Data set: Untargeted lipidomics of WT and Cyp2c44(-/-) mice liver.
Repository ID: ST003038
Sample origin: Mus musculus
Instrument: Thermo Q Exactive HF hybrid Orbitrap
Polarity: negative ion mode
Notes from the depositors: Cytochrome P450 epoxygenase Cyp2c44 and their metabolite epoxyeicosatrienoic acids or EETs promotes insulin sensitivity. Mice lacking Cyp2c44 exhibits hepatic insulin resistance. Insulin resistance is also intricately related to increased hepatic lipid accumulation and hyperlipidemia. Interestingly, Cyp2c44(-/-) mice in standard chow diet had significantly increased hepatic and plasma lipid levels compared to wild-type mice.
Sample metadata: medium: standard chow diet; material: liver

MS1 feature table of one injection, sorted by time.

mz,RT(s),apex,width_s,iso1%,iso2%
805.7254,541,2.9e5,12,53,-
960.6711,541,1.8e5,4,-,-
896.6376,541,1.8e5,7,-,-
705.6429,541,1.3e5,5,-,-
714.5441,542,1.6e6,7,69,26
852.6572,542,7.9e5,4,53,-
1263.8335,542,7.7e5,3,74,-
763.7192,542,7.5e5,7,60,15
698.5499,542,4.4e5,4,-,-
767.6081,542,2.1e5,9,-,-
791.7128,542,2.0e5,4,-,-
1537.2065,542,1.9e5,5,-,-
801.7363,542,1.4e5,6,-,-
877.7848,542,1.4e5,13,-,-
733.7086,543,1.5e6,6,60,18
747.7236,543,1.5e6,4,47,25
600.5136,543,1.3e6,4,-,-
820.6112,543,1.3e6,4,57,-
872.6405,543,9.5e5,5,43,-
934.6549,543,7.7e5,4,-,-
808.5863,543,6.6e5,5,48,-
826.6421,543,6.5e5,5,46,-
777.7344,543,5.8e5,6,67,-
713.5365,543,5.3e5,9,-,-
894.6604,543,4.7e5,6,59,-
678.5301,543,4.6e5,6,-,-
790.7385,543,3.7e5,10,-,-
775.7192,543,3.5e5,12,58,-
740.5609,543,3.2e5,6,-,-
741.5978,543,2.7e5,4,-,-
1479.9561,543,1.9e5,5,94,-
903.7974,543,1.9e5,8,-,-
763.6831,543,1.7e5,4,-,-
917.8169,543,1.7e5,8,-,-
889.7821,543,1.3e5,8,-,-
868.6459,544,1.6e6,4,47,-
998.7235,544,1.4e6,5,70,-
1048.7389,544,8.6e5,6,74,-
1074.7522,544,7.4e5,5,62,-
826.5608,544,3.8e5,17,47,-
1193.7907,544,3.7e5,4,-,-
972.7078,544,3.3e5,6,-,-
856.6074,544,3.1e5,6,34,-
703.6616,544,3.1e5,9,43,-
649.6493,544,2.4e5,13,-,-
537.5259,544,2.1e5,12,-,-
845.7583,544,2.0e5,11,-,-
1463.9589,544,2.0e5,5,99,72
859.7757,544,1.5e5,13,74,-
1544.2182,544,1.5e5,4,-,-
214.9693,544,1.4e5,12,-,-
873.7873,544,1.4e5,9,-,-
799.5985,544,1.3e5,7,-,-
787.7189,544,1.2e5,12,-,-
822.6033,545,1.6e6,11,53,-
647.6350,545,6.4e5,14,49,-
732.5555,545,6.2e5,6,42,-
936.6705,545,5.4e5,4,56,-
712.5664,545,5.4e5,4,43,-
783.6363,545,4.2e5,4,-,-
850.5623,545,4.0e5,13,54,-
210.9160,545,2.9e5,4,-,-
828.5751,545,2.1e5,5,-,-
807.7428,545,1.7e5,9,-,-
806.6482,546,1.6e6,5,-,-
803.7502,546,1.3e6,7,61,-
1189.7678,546,8.4e5,6,73,28
673.6511,546,6.9e5,5,56,-
759.7248,546,4.8e5,7,59,-
1215.7814,546,2.3e5,10,74,-
833.7998,546,1.8e5,6,-,-
855.5966,546,1.5e5,6,-,-
719.6573,546,1.3e5,17,-,-
359.1720,546,1.1e5,8,-,-
1050.7537,547,1.6e6,6,79,27
682.5998,547,1.2e6,4,44,-
1016.7272,547,1.1e6,3,64,-
708.6159,547,1.1e6,4,37,-
551.5417,547,1.1e6,5,40,-
784.5869,547,9.8e5,7,49,-
910.6558,547,9.6e5,5,69,-
661.6507,547,9.0e5,9,47,22
773.7406,547,8.9e5,4,61,-
721.6720,547,8.6e5,5,49,-
807.6132,547,7.3e5,5,36,-
789.7350,547,6.3e5,10,-,-
405.3017,547,5.6e5,8,26,-
840.6582,547,4.8e5,5,53,-
819.7425,547,4.7e5,10,45,-
1163.7531,547,4.4e5,4,-,-
872.6817,547,4.0e5,5,79,-
861.7921,547,3.6e5,10,62,-
889.8244,547,3.5e5,5,57,-
847.7741,547,3.1e5,12,60,-
791.7494,547,3.0e5,8,63,-
591.5724,547,2.9e5,5,-,-
465.4683,547,2.7e5,5,-,-
706.6024,547,2.7e5,6,-,-
821.7586,547,2.4e5,10,-,-
761.7381,547,2.3e5,5,-,-
